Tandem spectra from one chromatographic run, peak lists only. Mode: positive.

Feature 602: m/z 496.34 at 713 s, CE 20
strong (>30%): 53.0655 66.9743 75.9635 98.0150 107.8541 116.8674 124.1179 181.1150 190.8499 205.1627 222.8908 231.8834 276.9176 283.7368 296.0836 305.0682 313.0281 335.9468

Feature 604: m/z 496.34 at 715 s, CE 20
strong (>30%): 70.9349 79.9618 107.0466 180.0795 259.1691 272.7457 283.7372 323.6875 392.0662 466.1535
medium (5-30%): 65.0561 66.0571 71.0810 71.9584 82.9293 96.9357 124.1046 145.8207 154.9866 202.2489 203.1727 236.9996 252.7473 274.3326 314.8705 376.2104

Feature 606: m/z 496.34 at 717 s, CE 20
strong (>30%): 70.9346 87.0367 254.2834 283.7372 375.8331 429.7830
medium (5-30%): 51.9263 61.0526 62.9099 63.9624 73.0523 79.0065 79.9867 171.8261 191.8382 219.0543 277.3114 289.1559 294.8506 352.9210 363.4310 442.8187 469.2445 490.7660

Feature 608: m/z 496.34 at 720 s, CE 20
strong (>30%): 78.8707 85.9984 129.1136 129.1328 138.0989 223.2727 248.8148 270.8851 283.7376 291.8645 292.2125 429.7791
medium (5-30%): 106.8610 282.3336

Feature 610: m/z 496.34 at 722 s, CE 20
strong (>30%): 51.0015 96.9761 106.0379 118.8448 123.9157 163.0682 194.1290 224.2181 250.2113 275.7515 283.7366 310.7209 364.9341 403.9723 413.3885 429.7889 452.1947

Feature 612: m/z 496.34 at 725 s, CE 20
strong (>30%): 52.0257 68.9696 74.8906 76.9982 86.9128 116.9445 152.1842 159.9272 162.0422 164.1157 189.2139 205.8085 231.1743 244.3061 269.7975 273.9859 277.8579 283.7364 284.9904 311.7983 314.3629

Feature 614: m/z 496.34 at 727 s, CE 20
strong (>30%): 55.9265 64.8997 70.0382 79.0548 128.0352 188.1734 207.2123 232.0189 283.7367 286.0313 294.7820 313.6917 320.9566 326.9693 334.8833 429.7866 453.7807

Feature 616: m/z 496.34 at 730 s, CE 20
strong (>30%): 54.0049 54.8907 66.0230 84.0777 85.9696 97.8531 98.1270 111.1012 111.9556 114.9153 122.8981 129.1593 141.9804 156.0647 166.2026 169.1063 180.0212 226.9693 233.2849 258.0275 259.0097 259.1543 263.0745 276.7115 278.2188 280.0557 283.7386 309.8036 315.8346 334.8337 353.9910 365.3533 392.2063 429.7888 447.8979 474.0727

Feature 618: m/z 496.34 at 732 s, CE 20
strong (>30%): 53.9781 72.9871 74.0713 86.0001 90.0479 96.0677 107.9770 121.0244 142.0797 190.2238 192.1724 216.9611 222.1694 244.1336 253.0842 254.8341 259.2229 283.7367 343.3108 429.7898

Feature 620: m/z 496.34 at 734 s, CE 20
strong (>30%): 52.0407 55.9524 80.0616 167.0227 204.9057 207.0609 245.8443 248.2565 250.2993 251.3040 283.7372 304.9716 371.0066 375.8858 429.7952 433.3400
medium (5-30%): 69.0774 71.9386 77.0221 78.9405 114.1435 128.1270 238.7419 306.2295 404.9415

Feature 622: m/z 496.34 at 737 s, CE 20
strong (>30%): 145.0325 195.1256 218.8494 228.7867 244.9210 278.7632 282.1212 283.7372 429.8034 438.0616 441.9172

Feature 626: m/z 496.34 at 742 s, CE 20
strong (>30%): 58.0781 69.9690 75.0939 76.9604 87.0732 97.0285 125.9765 128.9579 159.2010 168.0386 186.9484 236.7996 270.2093 283.7377 438.8397 466.7893

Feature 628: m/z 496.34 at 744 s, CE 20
strong (>30%): 57.9574 58.0900 59.0824 63.0692 73.8904 83.0934 85.0382 88.9971 89.9736 99.8825 112.1419 158.0957 171.7978 187.1981 189.2321 189.8076 194.1527 199.1784 202.1712 218.1411 283.7371 289.7182 295.3587 367.4005 381.2403 389.7188 404.3987 430.1599 433.7103 460.3640 461.0132

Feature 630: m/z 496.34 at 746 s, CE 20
strong (>30%): 53.9702 56.9486 62.0431 69.0828 87.9321 87.9675 94.8977 95.0757 99.8942 141.9287 159.8490 165.0722 178.0229 188.1229 190.9951 191.1086 227.0202 227.2325 283.7369 328.2725 336.2113 354.8152 383.6988 429.8059
medium (5-30%): 244.0131

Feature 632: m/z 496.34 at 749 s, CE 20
strong (>30%): 87.9392 113.0821 117.0746 142.8707 178.9263 194.1591 220.2734 224.7808 238.0533 283.7383 385.7408 418.2201

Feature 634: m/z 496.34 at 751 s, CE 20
strong (>30%): 53.0087 70.9347 87.0410 98.9393 153.8989 283.7364 306.1608 429.8160 435.6694
medium (5-30%): 92.8730 172.1022 172.1201 206.8133 286.7252 308.6986 319.9061 367.9316 389.3903 488.9104

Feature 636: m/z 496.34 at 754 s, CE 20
strong (>30%): 65.0836 97.9335 105.0310 114.9349 115.1204 115.9804 131.0320 174.1002 181.1342 202.9514 235.8168 237.0113 282.9296 283.7377 400.9293 429.4824 429.8086
medium (5-30%): 72.0693 77.0826 105.1216 107.9433 164.0626 175.1269 224.7812 372.1991 393.8911

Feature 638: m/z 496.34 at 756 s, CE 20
strong (>30%): 52.0333 62.0942 94.8916 97.8707 117.0612 131.0330 140.1873 145.9819 175.1004 243.9673 267.7159 283.1422 283.7365 298.3624 384.8586 435.8451

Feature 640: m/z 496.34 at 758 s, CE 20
strong (>30%): 65.9048 283.7377 315.7801 429.8131
medium (5-30%): 50.9336 58.0214 67.0245 68.8793 98.9578 113.8965 118.0004 136.9448 167.8345 196.9532 211.9535 212.9510 284.1238 290.0567 320.8651 343.8458 388.3308 445.0568 480.1239 481.6801

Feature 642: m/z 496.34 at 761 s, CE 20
strong (>30%): 53.9635 68.9400 69.0193 77.9633 93.9215 108.8745 114.9523 146.8581 152.9259 164.1909 166.8269 182.0878 189.1211 206.1884 208.8914 249.9956 283.7368 429.8005 433.4741 447.4343 448.3345

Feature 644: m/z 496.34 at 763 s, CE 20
strong (>30%): 52.9037 60.9853 64.9178 67.0351 67.9184 68.8943 74.0843 81.8681 90.9100 112.0508 123.8813 135.0485 150.9903 153.0231 179.9722 204.9832 283.7365 284.7694 319.2793 409.3209 414.5038 467.7704 472.1829

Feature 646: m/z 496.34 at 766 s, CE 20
strong (>30%): 64.9840 65.0978 67.9782 75.0116 81.0810 82.8672 149.1479 178.8172 280.8152 283.7369 289.0419 296.3295 300.9999 322.7714 340.7962 343.6812 354.0832 429.8056 489.9956

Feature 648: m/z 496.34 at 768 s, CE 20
strong (>30%): 127.1109 265.3180 283.7371 315.7708
medium (5-30%): 50.9932 53.9716 55.0578 57.9944 59.9591 59.9701 61.9897 70.9346 74.0930 91.1158 91.9688 123.1621 148.1205 152.8111 154.0199 174.1335 227.2533 279.2363 303.1779 405.0364 419.3277 475.9643 480.0331

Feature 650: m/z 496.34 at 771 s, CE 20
strong (>30%): 53.0246 57.9207 62.9705 63.9774 79.8836 93.0356 128.8392 133.9435 186.8461 204.8796 206.0238 252.2364 263.8476 263.8596 283.7362 288.9336 337.1451 356.0060 382.0623 384.3405 391.7370 453.8409 460.2212

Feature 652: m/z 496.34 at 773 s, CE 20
strong (>30%): 53.9697 60.0706 69.0822 70.9660 74.0886 78.0858 78.9982 92.8779 106.0427 127.9037 129.9926 147.1608 189.1531 196.9393 206.2078 214.8710 242.9155 254.3006 266.0840 271.7303 272.2680 283.7378 346.7730 349.6954 386.8267 414.8680 422.0046 429.8159 442.2493

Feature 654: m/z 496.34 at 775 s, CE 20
strong (>30%): 51.9609 54.0260 55.9390 58.9478 63.0460 65.9788 84.0374 114.0785 132.8688 145.0191 164.0820 185.0127 214.7870 246.8756 270.7941 277.7878 277.8917 283.7376 305.7599 409.3164 429.8247 442.9229 457.2838 475.8253

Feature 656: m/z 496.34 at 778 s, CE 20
strong (>30%): 56.0767 59.9139 70.9816 87.9307 134.8755 137.9665 156.1124 218.9061 275.2028 283.7366 315.7874 333.0047 429.8211 443.0462
medium (5-30%): 53.9456 64.9143 65.0977 90.9051 179.8120 215.2496 351.2874 398.0967 413.3554 422.8016 437.6673 472.5201

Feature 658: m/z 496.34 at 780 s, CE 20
strong (>30%): 50.9577 57.0741 66.0603 104.8502 116.8397 136.0817 149.0127 152.0331 163.1724 283.7374 403.7135 422.7969 422.8068 429.6676 434.6696 462.8731

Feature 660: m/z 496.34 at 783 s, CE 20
strong (>30%): 65.9048 151.0902 158.8217 191.0332 275.0057 283.7375 297.0893 355.1127 429.8221 430.7048
medium (5-30%): 75.0260 139.9451 148.9244 201.1235

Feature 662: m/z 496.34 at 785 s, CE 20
strong (>30%): 68.9595 83.0401 105.0050 122.0459 125.0748 142.1610 178.2277 179.9240 199.2571 244.2991 283.7378 326.6751 359.6727 380.1630 412.8564

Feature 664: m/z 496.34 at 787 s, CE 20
strong (>30%): 55.8979 78.9736 82.9019 87.9475 94.9070 107.9854 133.8200 137.8458 188.7859 194.0203 209.9197 210.1841 229.7337 231.2661 234.9013 234.9542 257.2539 278.7261 283.7372 343.1542 407.8215 429.7874 429.8201 486.2902

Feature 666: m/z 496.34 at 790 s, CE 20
strong (>30%): 70.9349 79.9030 83.9274 150.1606 216.0091 283.7363 384.3206 431.0721 482.2856
medium (5-30%): 56.9930 57.0005 63.9916 68.1002 86.0486 96.8869 107.9203 293.8622 311.6777 387.4298 390.4625 416.8669 444.4771 474.9691

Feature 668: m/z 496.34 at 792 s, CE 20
strong (>30%): 52.9996 53.9393 56.0600 57.9641 67.0470 141.9012 151.1993 174.1626 177.1356 191.9120 258.9713 283.7366 429.8214 442.1386 456.7606 458.9317 464.1571

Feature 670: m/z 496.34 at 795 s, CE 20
strong (>30%): 56.0396 76.0380 86.0971 88.0110 88.0479 94.8623 102.8929 110.1116 113.1299 132.1711 168.0857 177.0735 180.0368 182.0262 233.9849 234.8916 252.7416 283.7371 283.8410 288.1579 305.9481 306.2225 316.3701 415.9240 428.3036 440.3452

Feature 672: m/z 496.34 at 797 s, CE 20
strong (>30%): 52.9995 59.9557 60.9114 85.9690 105.9073 106.1213 111.1330 150.0210 175.0058 206.9912 219.8176 260.0377 269.2088 283.7369 285.9216 289.7221 339.7600 382.9972 410.4234 429.8214

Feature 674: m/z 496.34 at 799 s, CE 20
strong (>30%): 51.9639 57.9806 70.0426 77.8942 79.9537 89.9400 91.9185 118.8524 125.9153 158.9303 161.1436 166.0873 175.8334 179.0145 189.7995 195.0267 239.7568 245.8865 256.7878 283.7372 300.1491 349.0957 366.2321 439.5058 461.4542

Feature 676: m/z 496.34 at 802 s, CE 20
strong (>30%): 53.9791 54.9992 67.0448 86.8781 89.9271 98.0716 107.9904 112.9408 124.1441 162.8448 168.8425 203.8260 212.8137 215.2146 271.3107 276.9843 283.7374 367.0787 370.7599 373.1686 404.8263 476.5047

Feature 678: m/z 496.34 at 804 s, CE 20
strong (>30%): 62.0914 70.9346 71.0088 82.1180 156.8804 165.1402 283.7368 328.7079 340.2690 371.1390 430.6635 450.7513
medium (5-30%): 58.0258 75.9484 87.9406 103.9548 125.9021 140.9974 146.1001 172.0648 287.1650 288.8364 299.1687 310.7169 334.3366 439.0973

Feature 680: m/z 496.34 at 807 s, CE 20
strong (>30%): 78.1086 120.1212 129.1115 241.8363 260.7812 262.8990 283.7368 303.9725 415.2185 429.8080
medium (5-30%): 53.9755 53.9812 59.0625 67.9459 111.9164 169.9676 195.0697 197.0297 239.8009 256.1335 268.0137 268.0201 275.8000 275.9359 342.2125 348.6955 355.6964 368.2583 385.3304 473.2747

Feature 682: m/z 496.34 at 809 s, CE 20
strong (>30%): 68.0589 194.8084 244.1575 282.9268 283.7378 311.1729 472.2277 474.8936
medium (5-30%): 63.9430 99.9871 129.1158 139.1369 169.1783 170.2185 199.1186 241.0212 361.3395 471.3977 491.6938

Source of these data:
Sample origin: Homo sapiens
Instrument: Thermo LTQ XL
Method: reversed phase C18 UPLC, LTQ XL
Material: lung tissue
Run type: standard
Run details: chromatography: Reversed phase; ACQUITY UPLC BEH C18 (50 x 2.1mm,1.7um)
Study: Tissue Lipidomic Profiling for Detection of Non-Small Cell Lung Cancer
Accession: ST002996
